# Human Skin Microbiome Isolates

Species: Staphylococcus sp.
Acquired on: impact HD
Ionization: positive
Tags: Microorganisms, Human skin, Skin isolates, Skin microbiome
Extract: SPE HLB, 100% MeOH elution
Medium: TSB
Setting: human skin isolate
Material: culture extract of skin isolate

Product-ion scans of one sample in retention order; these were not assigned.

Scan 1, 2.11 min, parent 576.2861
217.0623  100%
189.0652  45%
316.1377  34%
261.1285  20%
171.0523  18%
185.1423  14%
218.0659  14%
129.0732  13%
317.1405  8%
155.0558  8%
86.0605  7%
213.1395  7%
126.0254  6%
148.0343  5%

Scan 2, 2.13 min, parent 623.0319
540.0037  100%
623.0315  92%
477.9850  36%
558.0145  31%
393.9628  23%
455.9823  22%
475.9902  21%
415.9654  13%
413.9701  13%
331.9424  13%
541.0051  9%
351.9509  8%
457.9788  7%
289.9289  6%

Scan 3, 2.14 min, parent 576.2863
217.0627  100%
189.0652  52%
316.1385  42%
261.1287  24%
171.0520  21%
129.0736  15%
185.1421  15%
155.0566  11%
218.0659  10%
86.0601  10%
143.0543  9%
148.0342  9%
317.1408  9%
120.0506  8%

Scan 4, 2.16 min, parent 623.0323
540.0029  100%
623.0311  82%
477.9844  38%
558.0151  31%
393.9619  22%
475.9885  21%
455.9820  17%
415.9646  13%
413.9694  12%
331.9432  11%
541.0054  10%
351.9492  7%
289.9297  6%
457.9766  6%

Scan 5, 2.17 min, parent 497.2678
230.0949  100%
155.0552  75%
127.0576  46%
70.0263  19%
171.0530  17%
129.0730  16%
213.0673  16%
231.0990  16%
212.1194  15%
189.0643  12%
115.0548  12%
169.1094  11%
244.1124  11%
226.1002  11%

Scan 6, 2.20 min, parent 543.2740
155.0559  100%
226.1002  90%
373.1620  83%
127.0576  51%
70.0264  46%
129.0726  45%
258.0925  43%
115.0552  42%
286.1615  42%
183.1270  42%
244.1121  38%
187.0851  35%
86.0614  35%
541.2940  34%

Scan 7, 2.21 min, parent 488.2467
244.1122  100%
341.1711  75%
120.0505  49%
217.1140  46%
245.1130  39%
70.0263  35%
147.0495  29%
342.1743  18%
129.0732  18%
171.0519  15%
127.0574  15%
155.0565  13%
130.0212  12%
86.0609  10%

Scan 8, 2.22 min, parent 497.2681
230.0952  100%
155.0555  69%
127.0576  50%
129.0730  18%
70.0267  16%
231.0989  16%
213.0677  16%
171.0531  13%
226.1005  12%
189.0643  12%
497.2671  12%
169.1092  11%
212.1205  10%
115.0556  10%

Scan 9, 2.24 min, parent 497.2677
230.0950  100%
155.0557  59%
127.0575  44%
70.0261  21%
213.0677  20%
129.0737  16%
231.0987  14%
171.0525  10%
189.0644  10%
226.1000  9%
156.0577  8%
169.1096  8%
86.0245  8%
212.1191  7%

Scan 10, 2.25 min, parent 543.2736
155.0556  100%
129.0730  62%
70.0261  58%
127.0567  55%
226.1005  54%
541.2949  52%
183.1268  47%
171.0520  44%
187.0854  39%
115.0548  38%
286.1623  37%
373.1632  33%
244.1117  32%
171.0892  29%

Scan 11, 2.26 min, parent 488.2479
244.1119  100%
147.0497  75%
341.1712  69%
183.1266  59%
120.0504  52%
217.1139  45%
342.1737  41%
70.0263  41%
245.1128  40%
104.0201  29%
130.0210  25%
357.2039  23%
211.1248  22%
129.0730  22%

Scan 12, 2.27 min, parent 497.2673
230.0953  100%
155.0558  66%
127.0574  39%
70.0266  21%
213.0670  17%
231.0982  15%
129.0731  13%
189.0648  10%
115.0556  10%
156.0569  9%
171.0528  9%
133.0320  8%
86.0240  7%
226.1002  7%

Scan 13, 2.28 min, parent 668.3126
668.3123  100%
183.1264  97%
286.1259  70%
155.0560  64%
129.0734  47%
127.0576  42%
189.0649  40%
211.1246  34%
666.3357  30%
171.0520  30%
546.7675  27%
70.0265  26%
343.1522  25%
244.1113  24%

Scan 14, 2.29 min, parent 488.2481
147.0498  100%
244.1119  96%
183.1264  94%
341.1711  64%
342.1739  59%
120.0505  50%
70.0263  47%
217.1139  43%
104.0201  41%
357.2030  39%
245.1130  38%
130.0213  36%
211.1240  35%
260.1442  33%

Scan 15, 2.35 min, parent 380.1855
272.1204  100%
130.0211  60%
315.1663  53%
375.1716  41%
147.0495  36%
70.0264  19%
255.0928  18%
129.0730  17%
183.1269  15%
273.1227  14%
84.0082  12%
227.0953  12%
213.0670  11%
316.1686  9%

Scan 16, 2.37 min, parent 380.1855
272.1204  100%
130.0210  62%
315.1652  56%
375.1723  39%
147.0496  33%
255.0927  19%
70.0262  18%
84.0083  16%
273.1237  14%
183.1265  12%
227.0959  12%
213.0677  11%
183.1010  11%
112.0555  10%

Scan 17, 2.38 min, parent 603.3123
244.1120  100%
603.3123  20%
197.1074  18%
147.0497  16%
245.1150  15%
169.1095  13%
136.0472  11%
407.1850  9%
233.1103  7%
261.1072  6%
227.0837  6%
70.0266  6%
504.2410  5%
129.0729  5%

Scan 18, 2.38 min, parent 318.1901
159.0875  100%
114.0601  18%
72.0425  13%
129.0726  8%
86.0611  7%
160.0912  7%
110.0390  6%
84.0454  6%
120.0506  4%
70.0262  4%
156.0531  4%
87.0193  3%
187.0848  3%
130.0349  3%

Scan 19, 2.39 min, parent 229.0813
183.0687  100%
181.0742  60%
125.0413  30%
184.0723  11%
115.0235  8%
229.0788  6%
153.0755  6%
142.0375  4%
182.0633  4%
168.0471  3%
70.0256  2%
158.0705  2%
146.0340  2%
84.0084  2%

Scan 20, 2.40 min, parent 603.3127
244.1121  100%
603.3122  19%
197.1070  19%
147.0498  18%
245.1150  15%
169.1094  14%
136.0477  10%
407.1847  10%
70.0264  8%
233.1106  7%
227.0841  6%
261.1078  6%
504.2411  5%
360.1822  5%

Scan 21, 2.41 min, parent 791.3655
791.3632  100%
632.3065  59%
129.0732  59%
676.2969  45%
614.2958  38%
155.0552  33%
171.0528  32%
299.1589  31%
483.2502  30%
501.2609  30%
747.3718  29%
400.2102  27%
382.1998  25%
189.0654  25%

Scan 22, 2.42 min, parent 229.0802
183.0690  100%
181.0740  34%
125.0414  17%
184.0719  9%
229.0789  6%
115.0229  6%
142.0376  4%
153.0762  4%
182.0619  3%
168.0446  3%
146.0330  2%
70.0260  2%
156.0543  1%
118.0341  1%

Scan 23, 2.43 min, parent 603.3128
244.1121  100%
603.3126  19%
197.1071  19%
147.0497  17%
245.1151  14%
169.1093  14%
136.0477  10%
407.1856  10%
233.1108  7%
261.1077  6%
227.0844  6%
70.0265  5%
504.2416  5%
360.1823  5%

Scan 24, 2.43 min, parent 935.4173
486.2155  100%
733.3176  57%
935.4166  42%
203.0821  31%
284.1099  30%
287.1217  27%
269.1093  26%
734.3200  22%
487.2188  22%
450.1936  17%
649.2819  17%
715.3069  15%
274.1247  13%
705.3228  10%

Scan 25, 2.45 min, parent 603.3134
244.1122  100%
197.1072  19%
147.0499  19%
603.3122  18%
245.1149  15%
169.1093  15%
136.0476  10%
407.1852  8%
233.1103  8%
70.0264  6%
261.1071  6%
227.0841  6%
504.2407  5%
360.1821  4%

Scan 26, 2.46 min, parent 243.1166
84.0082  100%
86.0608  71%
227.0666  47%
132.0732  23%
120.0501  9%
139.0302  9%
199.0690  8%
197.1068  8%
122.9957  7%
97.0052  7%
184.0567  6%
167.0267  6%
166.0443  5%
209.0536  5%

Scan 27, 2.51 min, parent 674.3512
244.1122  100%
504.2416  20%
245.1153  14%
233.1105  13%
147.0498  11%
261.1076  8%
505.2448  7%
268.1507  5%
407.1855  4%
227.0843  4%
70.0263  3%
171.0888  3%
143.0905  3%
234.1136  2%

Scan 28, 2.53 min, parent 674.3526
244.1122  100%
504.2418  18%
233.1107  14%
245.1152  14%
147.0499  12%
261.1078  8%
505.2452  6%
407.1853  5%
268.1504  5%
227.0845  4%
70.0265  3%
171.0893  3%
143.0908  2%
234.1140  2%

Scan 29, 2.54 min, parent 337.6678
244.1121  100%
143.0908  69%
147.0497  58%
233.1106  45%
130.0211  29%
70.0264  24%
227.0844  23%
136.0478  21%
72.0425  16%
261.1075  15%
245.1149  12%
171.0886  10%
234.1143  8%
144.0939  6%

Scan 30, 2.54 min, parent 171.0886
169.0519  100%
115.0235  36%
168.0442  15%
142.0370  5%
143.0394  3%
86.0615  3%
140.0233  2%
116.0274  2%
89.0030  2%
91.0189  2%
153.0440  2%
